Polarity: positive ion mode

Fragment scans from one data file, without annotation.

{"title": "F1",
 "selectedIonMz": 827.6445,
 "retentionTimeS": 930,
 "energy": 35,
 "m_z": [792.3769, 792.6262, 792.8759, 792.1272, 793.1261, 744.0053, 743.6714, 788.1218, 793.3762, 788.3719, 744.3393, 787.8719, 469.2476, 791.3653, 788.6218, 791.7003, 727.3523, 766.1156],
 "height": [100, 93, 59, 55, 27, 10, 9, 7, 7, 6, 6, 5, 3, 3, 3, 3, 3, 2]}

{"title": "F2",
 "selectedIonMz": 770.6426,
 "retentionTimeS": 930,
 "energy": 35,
 "m_z": [754.8929, 755.1433, 754.6424, 752.2873, 750.3905, 755.3940, 750.6403, 481.7156, 706.7140, 707.0489, 750.1402, 672.0348, 701.0454, 671.7007, 688.2899, 700.7112, 761.3224, 753.2906],
 "height": [100, 72, 66, 56, 43, 42, 34, 34, 30, 30, 26, 24, 22, 20, 20, 20, 19, 18]}

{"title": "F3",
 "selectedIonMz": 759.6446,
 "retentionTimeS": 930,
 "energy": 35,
 "m_z": [743.8957, 744.1462, 743.6453, 730.7278, 744.3965, 730.3937, 701.7173, 637.2604, 731.0622, 701.3829, 695.7133, 424.2024, 695.3795, 702.0513, 709.8758, 744.6469, 710.1256, 573.2627],
 "height": [100, 78, 60, 54, 45, 43, 37, 35, 35, 31, 26, 24, 22, 22, 22, 22, 19, 18]}

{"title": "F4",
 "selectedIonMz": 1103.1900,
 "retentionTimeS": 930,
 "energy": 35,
 "m_z": [1056.1658, 1056.4993, 1055.8322, 1056.8325, 1050.4939, 1050.1599, 1021.1513, 1021.4854, 1050.8265, 983.4568, 1068.5090, 1020.8173, 937.4899, 983.7898, 1021.8183, 1057.1650, 412.1813, 1068.8427],
 "height": [100, 80, 61, 38, 9, 8, 7, 7, 6, 6, 5, 5, 4, 4, 4, 4, 3, 2]}

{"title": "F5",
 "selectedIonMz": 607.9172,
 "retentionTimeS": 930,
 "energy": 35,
 "m_z": [593.8325, 593.5821, 594.0827, 451.1966, 201.0868, 594.3335, 596.3291, 572.3098, 424.2018, 572.5609, 580.2388, 595.3183, 572.8109, 568.3032, 596.5777, 596.0769, 568.1027, 595.5182],
 "height": [100, 89, 75, 45, 44, 38, 32, 32, 30, 28, 28, 25, 25, 24, 24, 23, 20, 20]}

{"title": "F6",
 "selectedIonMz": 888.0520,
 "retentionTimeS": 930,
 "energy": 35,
 "m_z": [655.3247, 655.8259, 790.3990, 861.4363, 656.3271, 499.7500, 605.7899, 791.4019, 719.3614, 606.2915, 862.4388, 419.2390, 556.2978, 500.2512, 656.8293, 720.3639, 646.3188, 646.8209],
 "height": [100, 75, 42, 31, 31, 22, 20, 20, 19, 17, 15, 15, 14, 12, 9, 8, 8, 7]}

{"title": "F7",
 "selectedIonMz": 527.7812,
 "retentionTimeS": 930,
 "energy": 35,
 "m_z": [324.6658, 391.8609, 482.2195, 392.1954, 325.1673, 242.1498, 482.7203, 516.2753, 498.2779, 519.2709, 420.8713, 519.1063, 476.5204, 472.0160, 325.6672, 225.1232, 516.1078, 389.1877],
 "height": [100, 73, 54, 46, 31, 30, 27, 24, 24, 17, 17, 17, 15, 12, 11, 10, 10, 10]}

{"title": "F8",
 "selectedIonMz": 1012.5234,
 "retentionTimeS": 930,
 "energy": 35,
 "m_z": [991.5256, 991.8584, 991.1925, 992.1918, 992.5248, 995.5306, 995.0288, 934.4291, 870.4311, 983.5143, 847.3976, 930.9826, 985.5201, 931.4836, 783.3993, 985.8532, 996.0312, 986.1858],
 "height": [100, 82, 58, 46, 16, 15, 14, 14, 12, 11, 11, 11, 11, 11, 10, 10, 8, 7]}

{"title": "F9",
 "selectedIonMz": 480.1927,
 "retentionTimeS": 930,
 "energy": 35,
 "m_z": [430.6583, 431.1590, 394.1682, 440.6787, 394.6696, 431.6599, 391.1447, 441.1801, 345.1355, 421.6528, 471.1868],
 "height": [100, 37, 26, 14, 9, 8, 6, 6, 4, 3, 2]}

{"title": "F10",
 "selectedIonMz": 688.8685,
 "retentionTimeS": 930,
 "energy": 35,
 "m_z": [677.8635, 678.1136, 677.6123, 656.5910, 678.3644, 649.5926, 656.8407, 649.3418, 673.6071, 656.3407, 649.8429, 673.8578, 673.3564, 657.0921, 660.0951, 660.3468, 678.6152, 659.8435],
 "height": [100, 80, 67, 44, 42, 37, 32, 32, 30, 28, 27, 21, 19, 19, 17, 17, 14, 12]}

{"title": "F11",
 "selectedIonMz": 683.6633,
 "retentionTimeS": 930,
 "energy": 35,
 "m_z": [671.6511, 671.9850, 672.3185, 542.2277, 441.1800, 672.6531, 294.1115, 668.8262, 671.3238, 277.0853, 669.3285, 661.9954, 662.3333, 276.1014, 424.1529, 665.9796, 543.2291, 622.6433],
 "height": [100, 91, 50, 28, 20, 19, 18, 17, 17, 15, 12, 11, 10, 10, 9, 7, 7, 7]}

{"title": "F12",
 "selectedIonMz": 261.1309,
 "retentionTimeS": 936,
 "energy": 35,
 "m_z": [237.9081, 233.0696, 219.8977, 243.2108, 251.0800, 243.1008, 242.1379, 255.9190, 233.1283, 219.9900, 215.0589, 238.0007, 243.1379, 243.1741, 214.1436, 243.1131, 217.1050, 239.0593],
 "height": [100, 35, 28, 20, 19, 18, 13, 13, 8, 7, 7, 6, 6, 6, 5, 5, 5, 5]}

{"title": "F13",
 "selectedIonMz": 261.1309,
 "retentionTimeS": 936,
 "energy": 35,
 "m_z": [237.9080, 233.0693, 243.1008, 219.8976, 251.0804, 215.0588, 217.1041, 255.9180, 244.1004, 242.1385, 238.9454, 261.1307, 106.0644, 135.0022, 155.0696, 220.0049],
 "height": [100, 63, 46, 37, 31, 13, 12, 12, 11, 8, 8, 6, 4, 4, 4, 3]}

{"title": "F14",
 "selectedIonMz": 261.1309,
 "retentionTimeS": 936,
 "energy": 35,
 "m_z": [237.9081, 255.9186, 251.0799, 243.1007, 233.0696, 243.2103, 257.0337, 217.1044, 233.1646, 243.1367, 238.9453, 243.1739, 244.0984, 155.0699, 122.0269, 219.9663, 135.0027, 201.1019],
 "height": [100, 67, 57, 35, 20, 16, 10, 9, 9, 8, 7, 7, 6, 6, 5, 5, 5, 5]}

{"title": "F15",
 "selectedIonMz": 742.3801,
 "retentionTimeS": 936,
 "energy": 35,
 "m_z": [536.7551, 733.3744, 733.8756, 537.2567, 412.2537, 510.2294, 609.2983, 734.3782, 299.1692, 537.7586, 394.2430, 697.8573, 367.2314, 621.8077, 384.2586, 730.0100, 563.2813, 242.1476],
 "height": [100, 85, 54, 47, 29, 24, 16, 12, 11, 10, 10, 8, 8, 8, 7, 7, 6, 6]}

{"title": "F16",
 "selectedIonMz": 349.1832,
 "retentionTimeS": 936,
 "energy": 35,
 "m_z": [349.1829, 331.1318, 325.8709, 331.1530, 326.0909, 305.1561, 175.0335, 302.9145, 326.8772, 291.1200, 320.9253, 332.1352, 325.9532, 302.8890, 280.8897, 321.0229, 281.9039, 249.0604],
 "height": [100, 49, 37, 22, 14, 11, 11, 8, 8, 7, 7, 6, 6, 5, 5, 5, 5, 4]}

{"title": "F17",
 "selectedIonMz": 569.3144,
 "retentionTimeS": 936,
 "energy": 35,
 "m_z": [569.3140],
 "height": [100]}

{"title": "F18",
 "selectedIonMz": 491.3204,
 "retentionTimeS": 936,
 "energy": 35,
 "m_z": [491.3199, 473.3096, 394.2308, 376.2208, 364.2569, 474.4663],
 "height": [100, 2, 1, 1, 1, 1]}

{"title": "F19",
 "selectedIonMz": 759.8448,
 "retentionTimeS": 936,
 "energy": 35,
 "m_z": [645.3312, 445.2513, 574.2940, 614.2049, 646.3339, 632.3016, 596.1947, 575.2969, 442.1565, 446.2537, 750.8391, 388.2297, 632.8030, 743.2625, 424.1458, 741.8347, 331.2083, 751.3417],
 "height": [100, 83, 69, 28, 24, 19, 18, 16, 15, 14, 12, 11, 11, 10, 8, 8, 7, 6]}

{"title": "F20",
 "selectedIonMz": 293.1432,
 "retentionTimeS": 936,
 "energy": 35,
 "m_z": [271.1300, 249.1170, 277.0957, 240.1117, 218.0985, 227.1039, 196.0856, 183.0776, 205.0907, 272.1326, 262.1248, 233.0696],
 "height": [100, 13, 3, 3, 3, 3, 3, 3, 3, 3, 3, 2]}

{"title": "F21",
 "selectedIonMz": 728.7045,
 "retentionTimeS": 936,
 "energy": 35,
 "m_z": [591.9551, 591.6209, 655.3247, 655.8261, 592.2892, 412.2545, 656.3277, 394.2441, 717.0295, 592.6233, 499.7506, 367.2325, 299.1705, 717.3631, 716.6967, 605.7901, 384.2598, 366.2491],
 "height": [100, 95, 86, 65, 54, 35, 25, 21, 19, 17, 14, 14, 14, 12, 11, 10, 9, 9]}

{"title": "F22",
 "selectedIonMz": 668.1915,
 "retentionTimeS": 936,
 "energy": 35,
 "m_z": [646.6761, 646.5091, 646.8430, 647.0097, 626.8323, 646.3423, 639.0901, 639.3410, 626.5817, 627.0831, 638.8398, 598.5616, 627.3353, 598.3114, 647.1767, 598.8116, 639.5926, 628.0038],
 "height": [100, 76, 70, 41, 39, 36, 33, 32, 29, 28, 28, 23, 22, 20, 20, 17, 17, 15]}

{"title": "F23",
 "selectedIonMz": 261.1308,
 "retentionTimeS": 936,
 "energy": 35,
 "m_z": [237.9081, 255.9185, 243.1007, 243.2106, 217.1048, 238.9450, 233.1644, 214.1436, 135.0027, 242.1386, 220.0112, 219.9663, 256.9556, 243.1379, 243.1751, 242.1038, 242.1748, 106.0651],
 "height": [100, 65, 34, 14, 10, 9, 8, 7, 6, 6, 5, 5, 5, 5, 4, 4, 4, 4]}

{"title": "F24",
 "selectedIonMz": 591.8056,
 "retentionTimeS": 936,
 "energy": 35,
 "m_z": [484.7396, 485.2405, 582.7998, 485.7419, 583.3015, 215.1389],
 "height": [100, 50, 11, 10, 6, 5]}

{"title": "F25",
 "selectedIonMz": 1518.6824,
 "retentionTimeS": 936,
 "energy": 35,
 "m_z": [905.4843, 1077.5327, 1500.6720, 906.4868, 1501.6727, 1078.5352, 445.2517, 761.2737, 1263.5981, 596.1951, 614.2055, 1002.5013, 874.3582, 1020.5113, 888.4600, 743.2639, 887.4726, 758.4145],
 "height": [100, 34, 25, 23, 10, 9, 7, 6, 4, 4, 4, 3, 3, 3, 3, 3, 2, 2]}

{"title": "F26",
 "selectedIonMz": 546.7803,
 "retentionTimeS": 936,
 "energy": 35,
 "m_z": [539.5876, 539.9220, 488.2295, 488.5639, 464.2135, 488.8982, 455.2721, 361.7188, 540.2568, 410.2453, 533.9194, 533.5852, 489.2324, 465.2166, 263.1388, 410.7464, 528.5145, 537.7078],
 "height": [100, 56, 45, 42, 23, 21, 15, 12, 11, 9, 8, 8, 7, 6, 6, 5, 4, 4]}

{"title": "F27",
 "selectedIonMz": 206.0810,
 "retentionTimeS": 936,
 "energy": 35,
 "m_z": [131.0490, 132.0524, 188.0706, 182.9557, 177.9666, 116.0528, 176.9717],
 "height": [100, 6, 4, 3, 3, 3, 2]}

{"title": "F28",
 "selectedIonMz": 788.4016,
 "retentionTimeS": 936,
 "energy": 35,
 "m_z": [752.2908, 688.2925, 730.7311, 481.7178, 695.7161, 730.3968, 701.7198, 753.2937, 695.3816, 701.3862, 681.3702, 731.0650, 696.0497, 738.6350, 482.2194, 702.0536, 689.2954, 738.8852],
 "height": [100, 73, 48, 45, 44, 40, 37, 35, 34, 34, 32, 30, 28, 24, 24, 23, 23, 22]}

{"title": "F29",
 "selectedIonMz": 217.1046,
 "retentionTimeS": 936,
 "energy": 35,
 "m_z": [198.1852, 198.1126, 200.1280, 176.9719, 199.1889, 194.9826, 126.0914, 170.1175, 199.1157, 200.0918, 194.0025, 161.1325, 155.0702, 189.1023, 147.1167, 199.0866, 208.0142, 84.0806],
 "height": [100, 43, 21, 16, 15, 14, 12, 9, 6, 6, 5, 5, 5, 4, 4, 4, 4, 4]}

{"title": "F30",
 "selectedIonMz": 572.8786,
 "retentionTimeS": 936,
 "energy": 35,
 "m_z": [554.4372, 554.2937, 554.5793, 243.1336, 215.1386, 554.1521, 247.1288, 479.0505, 501.8670, 551.7202, 537.7797, 551.8626, 501.6680, 554.7230, 552.1500, 555.7984, 552.0086, 557.0110],
 "height": [100, 92, 91, 87, 77, 39, 32, 23, 23, 21, 19, 17, 17, 10, 5, 5, 5, 5]}

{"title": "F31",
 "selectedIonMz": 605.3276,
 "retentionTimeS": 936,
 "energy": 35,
 "m_z": [586.7426, 586.8857, 587.0289, 587.1718, 560.6446, 547.0948, 560.9780, 586.5992, 547.2962, 524.4777, 587.3150, 546.8949, 524.6792, 524.2783, 581.1082, 561.3130, 584.1700, 564.3012],
 "height": [100, 90, 82, 54, 46, 38, 36, 35, 28, 25, 22, 21, 17, 16, 16, 15, 15, 14]}

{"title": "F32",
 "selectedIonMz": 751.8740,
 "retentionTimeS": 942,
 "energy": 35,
 "m_z": [675.3016, 676.3045, 723.4034, 741.4140, 677.3505, 677.8497, 630.8106, 688.2892, 526.2508, 261.0903, 631.3123, 465.1649, 613.2820, 724.4063, 628.3301, 733.8629, 668.3431, 621.8047],
 "height": [100, 28, 19, 16, 15, 14, 13, 11, 10, 8, 8, 7, 7, 6, 6, 6, 6, 6]}

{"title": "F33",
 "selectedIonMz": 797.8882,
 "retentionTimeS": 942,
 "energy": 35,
 "m_z": [769.3826, 769.6328, 782.1390, 769.1322, 769.8829, 782.3897, 781.8882, 770.1330, 782.6400, 764.8795, 748.1191, 748.3696, 765.1299, 777.6362, 753.3819, 777.8866, 747.8687, 748.6222],
 "height": [100, 90, 65, 58, 58, 58, 36, 33, 32, 30, 29, 28, 24, 23, 22, 21, 19, 18]}

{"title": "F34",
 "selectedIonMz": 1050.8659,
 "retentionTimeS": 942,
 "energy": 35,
 "m_z": [985.4582, 898.4301, 1029.8726, 995.5352, 1030.2057, 995.0343, 962.4290, 986.4550, 930.9861, 931.4872, 1029.5393, 996.0365, 1030.5398, 991.5297, 899.4322, 1012.8624, 984.5122, 1013.1961],
 "height": [100, 75, 71, 70, 65, 63, 62, 46, 45, 44, 40, 39, 38, 35, 33, 32, 31, 29]}

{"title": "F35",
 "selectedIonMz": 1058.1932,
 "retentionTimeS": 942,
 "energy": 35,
 "m_z": [1037.1962, 1037.5284, 1037.8615, 1036.8632, 998.8532, 1020.1862, 1020.5199, 999.1867, 1038.1946, 1020.8535, 1031.5243, 998.5201, 1019.8526, 999.5203, 1031.8566, 1031.1909, 1021.1870, 1032.1895],
 "height": [100, 90, 53, 50, 29, 28, 26, 25, 22, 17, 16, 16, 14, 13, 13, 12, 9, 7]}

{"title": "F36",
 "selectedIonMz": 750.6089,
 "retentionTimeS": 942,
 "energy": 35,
 "m_z": [685.0358, 668.3121, 684.7020, 685.3702, 274.0919, 668.8143, 292.1026, 685.7051, 659.3093, 277.1183, 669.3169, 654.3155, 424.1718, 603.7905, 594.7857, 588.2264, 659.8039, 406.1602],
 "height": [100, 88, 82, 60, 54, 46, 17, 15, 10, 10, 8, 8, 8, 7, 7, 7, 6, 6]}

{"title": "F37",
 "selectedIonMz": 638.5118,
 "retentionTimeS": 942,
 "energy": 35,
 "m_z": [598.6965, 598.8967, 615.7065, 615.9073, 598.4961, 616.1076, 599.0977, 615.5064, 566.9269, 567.2617, 620.9032, 625.9111, 626.1130, 621.1039, 625.7108, 616.3078, 620.7024, 567.5953],
 "height": [100, 85, 79, 79, 72, 60, 59, 53, 52, 46, 41, 38, 35, 32, 29, 28, 28, 23]}

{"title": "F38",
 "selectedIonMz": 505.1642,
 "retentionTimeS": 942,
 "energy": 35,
 "m_z": [432.1306, 496.6511, 497.1521, 358.0954, 423.1171, 496.1586, 453.1344, 448.1423, 488.1381, 439.1371, 409.1284, 482.6540, 349.0900, 391.1306, 465.6504, 497.6530, 482.1614, 483.1552],
 "height": [100, 92, 37, 31, 31, 22, 21, 18, 16, 16, 12, 12, 10, 10, 7, 6, 5, 5]}

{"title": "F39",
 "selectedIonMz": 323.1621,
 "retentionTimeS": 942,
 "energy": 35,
 "m_z": [182.1170, 168.1013, 314.1567, 305.0371, 314.6583, 183.1204, 316.1542, 150.0907, 277.0954, 192.0802, 169.1047, 263.1538, 294.8944, 186.1118, 119.0484],
 "height": [100, 54, 29, 15, 10, 9, 7, 6, 5, 5, 4, 3, 2, 2, 2]}

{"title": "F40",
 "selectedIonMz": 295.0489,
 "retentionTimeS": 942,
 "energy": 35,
 "m_z": [295.0487, 277.0381, 277.2160, 237.1096, 269.0315, 252.1228, 223.0261, 237.0368, 271.9998, 267.0312, 278.9947, 271.9610, 251.0203, 253.0161, 277.1416, 176.0832, 250.0285, 278.0413],
 "height": [100, 30, 11, 10, 9, 9, 7, 7, 5, 4, 4, 4, 3, 3, 3, 3, 3, 3]}

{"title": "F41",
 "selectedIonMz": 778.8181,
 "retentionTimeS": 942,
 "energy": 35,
 "m_z": [760.8070, 761.3090, 769.8120, 652.1518, 761.8072, 770.3132, 472.2185, 748.8019, 754.8071, 751.8019, 763.8121, 558.2426, 749.3024, 752.3023, 755.3079, 445.2512, 739.7967, 764.3132],
 "height": [100, 69, 53, 26, 26, 25, 22, 22, 18, 18, 18, 17, 15, 14, 13, 11, 11, 10]}

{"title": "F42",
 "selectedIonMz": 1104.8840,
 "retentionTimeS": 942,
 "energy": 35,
 "m_z": [1087.2080, 1087.5416, 1087.8754, 1051.2010, 1086.8757, 1051.5359, 1077.2056, 1077.5398, 1081.2054, 1081.5399, 1059.2006, 1059.5348, 1051.8695, 1077.8751, 1059.8698, 1050.8668, 1081.8740, 1065.8748],
 "height": [100, 92, 55, 46, 43, 42, 34, 34, 33, 33, 30, 29, 25, 23, 22, 21, 20, 20]}

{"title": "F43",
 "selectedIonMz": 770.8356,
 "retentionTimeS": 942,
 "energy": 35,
 "m_z": [636.1865, 445.2510, 761.8291, 637.1893, 464.1381, 436.1432, 762.3302, 564.2018, 539.1697, 752.8223, 753.8149, 650.2859, 753.3232, 446.2542, 758.4149, 720.3646, 550.2595, 607.2802],
 "height": [100, 31, 26, 23, 20, 16, 14, 14, 10, 7, 7, 6, 6, 5, 5, 5, 4, 4]}

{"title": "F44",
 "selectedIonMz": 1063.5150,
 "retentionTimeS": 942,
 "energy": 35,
 "m_z": [1025.5079, 1042.5161, 1025.8416, 1042.8503, 1026.1752, 1025.1743, 1042.1818, 1004.1748, 1036.5129, 1036.8467, 1043.1840, 1004.5086, 1019.5047, 1026.5090, 1019.8378, 998.1707, 1003.8409, 1036.1793],
 "height": [100, 94, 90, 79, 64, 61, 57, 57, 53, 49, 45, 43, 42, 42, 37, 36, 35, 30]}

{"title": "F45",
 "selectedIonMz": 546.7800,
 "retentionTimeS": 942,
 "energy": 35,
 "m_z": [437.2184, 443.9670, 394.2437, 367.2326, 444.2179, 437.8868, 412.2542, 539.5880, 464.2134, 395.2252, 488.2292, 404.1953, 488.5633, 444.4685, 529.3718, 540.2618, 528.5129, 366.2491],
 "height": [100, 34, 32, 31, 31, 28, 27, 23, 22, 21, 20, 19, 16, 16, 15, 14, 14, 10]}

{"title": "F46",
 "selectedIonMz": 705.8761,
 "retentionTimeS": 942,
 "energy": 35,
 "m_z": [567.9955, 594.6474, 568.3297, 594.9822, 685.8865, 686.1371, 595.3153, 686.3885, 455.7530, 611.3125, 685.6357, 428.2504, 587.0025, 613.9891, 568.6635, 491.2713, 519.7818, 587.3360],
 "height": [100, 89, 89, 87, 82, 80, 61, 47, 46, 46, 46, 45, 45, 42, 39, 37, 36, 36]}

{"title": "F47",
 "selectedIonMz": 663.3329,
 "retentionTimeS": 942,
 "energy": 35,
 "m_z": [652.7274, 652.9274, 646.7255, 653.1277, 646.9260, 652.5268, 646.5253, 647.1272, 653.3279, 649.1255, 649.3256, 647.3265, 648.9252, 566.2236, 649.5259, 631.1231, 631.3231, 653.5284],
 "height": [100, 97, 69, 66, 61, 57, 43, 40, 30, 28, 27, 24, 19, 18, 18, 18, 17, 14]}

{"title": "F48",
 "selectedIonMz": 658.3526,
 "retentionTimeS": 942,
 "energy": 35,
 "m_z": [603.6607, 603.3262, 579.6469, 579.9814, 603.9949, 237.1233, 580.3151, 648.3563, 437.2025, 570.3082, 648.8570, 649.3596, 604.3289, 577.5471, 597.6543, 513.7645, 646.6771, 646.3435],
 "height": [100, 87, 67, 59, 45, 36, 28, 23, 23, 20, 18, 15, 14, 12, 12, 11, 11, 10]}

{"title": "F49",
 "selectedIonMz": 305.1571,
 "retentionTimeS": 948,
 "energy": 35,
 "m_z": [261.0471, 279.0578, 262.0517, 280.0627, 203.0700, 287.1268, 305.1567, 281.8757, 102.9741, 261.0212, 276.8970, 175.0338, 261.1203, 264.0284, 247.0127, 287.2366, 247.0940, 258.2063],
 "height": [100, 61, 25, 24, 13, 12, 10, 7, 7, 6, 5, 5, 5, 5, 4, 3, 3, 3]}

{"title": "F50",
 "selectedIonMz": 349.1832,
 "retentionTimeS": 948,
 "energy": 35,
 "m_z": [349.1830, 340.2283, 325.8707, 340.7299, 331.1529, 304.7099, 182.1168, 313.7158, 305.1563, 195.0757, 291.1198, 175.0335, 331.1322, 308.0486, 280.8899, 302.9148, 320.9258, 305.2112],
 "height": [100, 83, 32, 31, 23, 15, 13, 11, 11, 11, 10, 8, 8, 8, 7, 6, 6, 6]}

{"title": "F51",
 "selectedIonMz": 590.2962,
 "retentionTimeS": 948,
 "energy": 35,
 "m_z": [539.5880, 539.9219, 540.2558, 540.5901, 577.2754, 371.7136, 357.7160, 488.2298, 448.7505, 488.5640, 577.7756, 464.2137, 362.7082, 372.2150, 540.9241, 358.2171, 449.2518, 488.8983],
 "height": [100, 88, 43, 14, 9, 8, 7, 6, 5, 5, 5, 3, 3, 3, 3, 3, 2, 2]}

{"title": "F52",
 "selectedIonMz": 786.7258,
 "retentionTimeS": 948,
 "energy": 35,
 "m_z": [742.4200, 577.2739, 743.4230, 577.7755, 263.1377, 731.8406, 732.3419, 527.7399, 652.8511, 464.2131, 528.2413, 578.2764, 653.3522, 732.8438, 705.3349, 714.4255, 699.6827, 744.4250],
 "height": [100, 47, 37, 32, 25, 24, 21, 19, 14, 13, 11, 11, 10, 8, 7, 7, 6, 6]}

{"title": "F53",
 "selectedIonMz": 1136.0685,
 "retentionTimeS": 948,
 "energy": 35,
 "m_z": [1005.5032, 1005.0020, 1118.5944, 991.5060, 1006.0044, 991.0045, 1119.5977, 842.3931, 936.4726, 936.9739, 655.3871, 854.9408, 992.0075, 855.4423, 996.4970, 843.3962, 995.9967, 627.3923],
 "height": [100, 90, 77, 45, 44, 44, 40, 34, 33, 30, 29, 21, 19, 17, 16, 14, 12, 11]}

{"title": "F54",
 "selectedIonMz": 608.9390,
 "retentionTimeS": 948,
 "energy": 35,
 "m_z": [552.2366, 552.5707, 492.2102, 552.9047, 492.7117, 263.1379, 546.2330, 546.5674, 553.2385, 560.2496, 559.9152, 493.2135, 527.7446, 546.9014, 500.8779, 560.7396, 596.2548, 593.9375],
 "height": [100, 87, 50, 40, 25, 16, 12, 11, 10, 7, 7, 7, 5, 5, 5, 5, 5, 4]}

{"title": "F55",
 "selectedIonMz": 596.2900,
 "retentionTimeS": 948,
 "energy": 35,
 "m_z": [539.5883, 539.9217, 540.2554, 540.5895, 577.2745, 577.7762],
 "height": [100, 92, 41, 11, 4, 2]}

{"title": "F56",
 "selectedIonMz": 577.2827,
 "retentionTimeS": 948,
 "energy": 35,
 "m_z": [539.5876, 539.9219, 263.1382, 540.2559, 513.2553, 488.2293, 548.7742, 527.7405, 464.2139, 488.5639, 533.5843, 421.7003, 547.3324, 528.5937, 533.9184, 528.2604, 507.2367, 513.7571],
 "height": [100, 88, 39, 39, 17, 16, 13, 13, 13, 12, 12, 12, 10, 10, 10, 10, 10, 9]}

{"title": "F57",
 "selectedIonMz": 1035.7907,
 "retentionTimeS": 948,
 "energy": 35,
 "m_z": [1020.2912, 1015.7889, 1020.0405, 1015.5386, 1020.5408, 1016.0386, 985.7593, 986.0115, 1016.2885, 1020.7902, 985.5089, 1019.7908, 986.2636, 1015.2895, 1011.5331, 1011.2869, 981.2565, 981.5080],
 "height": [100, 94, 88, 82, 76, 75, 50, 45, 42, 41, 39, 37, 34, 33, 28, 27, 26, 24]}

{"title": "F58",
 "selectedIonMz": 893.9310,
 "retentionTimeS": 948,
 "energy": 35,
 "m_z": [808.8786, 809.3790, 809.8796, 731.8409, 762.8648, 763.3661, 732.3422, 677.8118, 678.3131, 464.2134, 799.8729, 763.8670, 842.3943, 732.8431, 800.3745, 775.3621],
 "height": [100, 87, 28, 15, 15, 12, 11, 9, 6, 4, 4, 4, 4, 3, 3, 2]}

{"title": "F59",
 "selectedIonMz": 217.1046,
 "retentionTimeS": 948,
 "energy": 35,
 "m_z": [198.1123, 176.9717, 194.0024, 194.9823, 208.0140, 126.0912, 200.1280, 195.0101, 155.0699, 199.1145, 80.9476, 173.0796, 195.0319, 199.0964, 194.0387, 84.0807, 189.1016, 189.0909],
 "height": [100, 92, 70, 56, 47, 42, 30, 15, 13, 13, 12, 8, 8, 7, 7, 6, 6, 6]}

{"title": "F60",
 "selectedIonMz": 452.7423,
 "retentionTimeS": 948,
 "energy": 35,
 "m_z": [401.2028, 402.2060, 226.1185, 357.2130, 244.1291, 344.1814, 429.7393, 443.7366, 339.2025, 383.1924, 434.7316, 430.2407, 387.1951, 270.1085],
 "height": [100, 19, 13, 11, 10, 8, 7, 6, 5, 4, 3, 3, 3, 3]}

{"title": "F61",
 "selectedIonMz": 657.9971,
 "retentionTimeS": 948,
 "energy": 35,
 "m_z": [602.9703, 603.3042, 267.1338, 646.3204, 603.6390, 646.6545, 596.9670, 597.3003, 645.9894, 646.9866, 640.6476, 597.6347, 587.9660, 586.8791, 603.9727, 419.2285, 586.5450, 274.0921],
 "height": [100, 90, 66, 63, 48, 44, 33, 32, 29, 21, 18, 18, 16, 15, 15, 14, 14, 13]}

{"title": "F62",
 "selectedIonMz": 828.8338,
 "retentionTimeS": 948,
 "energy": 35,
 "m_z": [789.0123, 788.8108, 816.4351, 788.6094, 789.2136, 816.2355, 816.6344, 789.4148, 816.8342, 788.4093, 816.0362, 812.8331, 813.0314, 789.6162, 812.6332, 776.2137, 776.0104, 776.4150],
 "height": [100, 99, 90, 77, 75, 75, 65, 49, 41, 36, 31, 31, 25, 25, 23, 23, 23, 21]}

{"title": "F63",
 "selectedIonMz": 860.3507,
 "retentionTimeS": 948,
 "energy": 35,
 "m_z": [838.8438, 838.6773, 839.0100, 838.5108, 839.1756, 841.5127, 841.6791, 841.8446, 600.3467, 834.0112, 839.3426, 833.8425, 831.0078, 838.3435, 834.1767, 826.0051, 842.0088, 841.3463],
 "height": [100, 99, 80, 79, 66, 60, 51, 50, 49, 47, 45, 45, 43, 42, 41, 39, 37, 35]}

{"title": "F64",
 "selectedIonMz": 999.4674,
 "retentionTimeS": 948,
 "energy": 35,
 "m_z": [657.2341, 486.2552, 366.1392, 856.4515, 773.3944, 772.8928, 671.3413, 742.3717, 658.2373, 857.4532, 487.2579, 773.8961, 671.8548, 292.1026, 454.1553, 854.4200, 838.4404, 853.9189],
 "height": [100, 94, 65, 60, 45, 44, 32, 25, 24, 22, 21, 20, 20, 19, 16, 14, 13, 11]}

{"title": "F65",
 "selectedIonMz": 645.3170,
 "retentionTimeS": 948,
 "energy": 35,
 "m_z": [613.2900, 464.2055, 316.1528, 478.2212, 182.1157, 446.1950, 614.2938, 200.1264, 460.2111, 465.2085, 479.2247, 317.1559, 599.1881],
 "height": [100, 39, 34, 34, 26, 16, 14, 12, 5, 4, 4, 3, 2]}

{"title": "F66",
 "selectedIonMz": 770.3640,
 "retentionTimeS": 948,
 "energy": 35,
 "m_z": [734.3480, 734.8494, 673.6540, 673.9885, 263.1371, 596.2473, 735.3507, 683.3203, 440.6727, 655.3878, 721.6746, 674.3226, 682.9857, 721.3407, 685.3478, 596.7485, 537.7077, 683.6542],
 "height": [100, 73, 46, 45, 42, 30, 29, 28, 28, 27, 25, 25, 24, 24, 19, 19, 17, 17]}

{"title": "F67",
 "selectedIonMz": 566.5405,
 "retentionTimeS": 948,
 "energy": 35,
 "m_z": [550.2287, 509.9556, 500.9581, 510.2900, 549.3379, 421.1865, 528.9631, 501.2933, 529.2970, 510.6241, 472.2615, 551.2326, 503.9522, 504.2862, 368.6506, 290.1459, 523.2946, 519.9665],
 "height": [100, 83, 83, 75, 57, 55, 37, 32, 28, 28, 24, 21, 17, 17, 14, 14, 12, 11]}

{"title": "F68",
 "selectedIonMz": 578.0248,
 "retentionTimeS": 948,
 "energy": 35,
 "m_z": [552.2361, 552.5705, 552.9048, 263.1377, 542.3039, 489.9009, 490.2353, 535.5872, 527.7401, 535.9214, 528.2416, 559.2664, 546.2326, 553.2354, 559.6010, 541.5074, 421.7004, 541.2571],
 "height": [100, 93, 48, 48, 26, 26, 21, 20, 17, 16, 16, 15, 14, 13, 13, 13, 12, 12]}

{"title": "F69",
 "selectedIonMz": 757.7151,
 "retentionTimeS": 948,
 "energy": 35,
 "m_z": [655.3880, 577.2741, 577.7756, 263.1379, 656.3909, 527.7399, 731.8406, 578.2771, 732.3419, 464.2131, 528.2413, 609.3350, 705.3351, 709.0259, 609.8361, 627.3930, 421.7000, 634.2972],
 "height": [100, 86, 57, 40, 33, 32, 22, 21, 19, 19, 18, 15, 11, 10, 9, 9, 9, 8]}

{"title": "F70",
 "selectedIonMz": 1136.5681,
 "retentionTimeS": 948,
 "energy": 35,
 "m_z": [1005.5029, 1005.0017, 1118.5941, 991.5057, 1006.0041, 991.0044, 1119.5972, 936.4720, 936.9734, 842.3924, 655.3864, 854.9404, 992.0069, 855.4417, 996.4966, 937.4745, 1054.4696, 843.3960],
 "height": [100, 96, 73, 51, 48, 47, 39, 34, 34, 31, 27, 21, 20, 17, 17, 15, 14, 14]}

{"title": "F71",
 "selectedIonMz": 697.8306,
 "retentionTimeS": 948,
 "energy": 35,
 "m_z": [416.2246, 563.2928, 417.2280, 677.3316, 578.2634, 217.1363, 431.1953, 564.2968, 659.1153, 245.1311, 319.1718, 282.1502, 334.1390, 678.3348, 515.7697, 637.0635, 659.3198, 516.2711],
 "height": [100, 33, 22, 15, 11, 9, 7, 6, 6, 5, 5, 5, 5, 5, 5, 4, 4, 4]}

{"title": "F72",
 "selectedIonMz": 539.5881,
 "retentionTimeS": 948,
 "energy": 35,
 "m_z": [488.2303, 488.5639, 464.2139, 488.8976, 263.1386, 482.2264, 465.2169, 482.5608, 527.7415, 489.2320, 421.7007, 310.1395, 490.5646, 456.7141, 490.8988, 528.2429, 492.2319, 264.1422],
 "height": [100, 84, 52, 34, 31, 12, 12, 10, 10, 8, 8, 8, 7, 7, 5, 5, 5, 4]}

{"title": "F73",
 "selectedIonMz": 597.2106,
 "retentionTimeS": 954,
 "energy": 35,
 "m_z": [597.2098, 499.2118, 323.1071, 275.0471, 279.0808, 367.1335, 319.0733, 363.0996, 411.1590, 407.1254, 495.1776, 451.1522, 473.1968, 249.0317, 429.2063, 239.0859, 500.2154, 539.2051],
 "height": [100, 45, 34, 26, 20, 19, 19, 10, 9, 9, 8, 8, 8, 7, 6, 6, 6, 5]}

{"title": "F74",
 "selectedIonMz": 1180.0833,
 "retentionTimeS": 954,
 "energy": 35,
 "m_z": [1049.0189, 1048.5175, 1049.5199, 1035.0214, 1034.5203, 742.4182, 1153.5413, 842.3924, 980.4892, 979.9878, 1154.5437, 1035.5226, 1040.0128, 1054.4729, 1039.5125, 714.4230, 898.4553, 843.3949],
 "height": [100, 98, 47, 41, 37, 36, 34, 32, 28, 26, 20, 19, 18, 15, 15, 15, 14, 13]}
